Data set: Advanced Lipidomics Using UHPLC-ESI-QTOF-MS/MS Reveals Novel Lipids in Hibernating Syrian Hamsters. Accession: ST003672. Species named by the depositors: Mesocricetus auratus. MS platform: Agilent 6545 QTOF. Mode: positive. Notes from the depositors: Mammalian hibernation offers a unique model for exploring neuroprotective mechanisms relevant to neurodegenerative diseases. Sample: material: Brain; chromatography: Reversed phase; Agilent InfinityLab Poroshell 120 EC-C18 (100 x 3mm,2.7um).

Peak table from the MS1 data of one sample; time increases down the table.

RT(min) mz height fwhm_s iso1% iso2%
8.32 608.572 5.0e2 8 - -
8.33 157.170 7.1e2 7 - -
8.35 820.585 4.5e2 9 - -
8.35 580.536 5.0e2 6 - -
8.36 829.494 5.0e2 9 - -
8.37 747.490 1.1e3 7 - -
8.37 449.337 9.5e2 47 - -
8.37 571.460 4.9e2 8 - -
8.38 703.527 1.6e3 9 - -
8.39 116.144 5.7e2 3 - -
8.39 774.645 6.8e2 8 57 -
8.40 704.530 7.1e2 8 - -
8.40 748.494 5.0e2 9 - -
8.40 103.131 9.4e2 72 - -
8.40 170.998 4.9e2 4 - -
8.42 579.531 1.4e3 8 - -
8.42 764.589 4.5e2 5 - -
8.44 692.558 6.5e2 7 - -
8.44 148.954 4.8e2 19 - -
8.45 804.622 7.6e2 10 - -
8.45 399.316 5.8e2 56 - -
8.46 198.993 5.0e2 12 - -
8.46 385.378 6.6e2 22 - -
8.47 104.107 6.5e2 8 - -
8.48 768.551 7.8e2 12 56 -
8.48 176.139 4.5e2 5 - -
8.51 101.107 5.5e2 17 - -
8.51 800.660 5.3e2 9 - -
8.53 669.578 6.9e2 10 61 -
8.54 808.665 8.8e2 8 - -
8.55 178.124 4.7e2 11 - -
8.56 785.588 1.6e3 11 - -
8.56 809.587 6.9e2 8 - -
8.56 771.511 6.9e2 7 - -
8.56 792.490 6.8e2 8 - -
8.56 483.409 6.1e2 128 - -
8.56 692.522 5.0e2 15 - -
8.56 830.646 4.7e2 8 - -
8.56 333.334 4.4e2 2 - -
8.57 809.668 4.9e2 10 - -
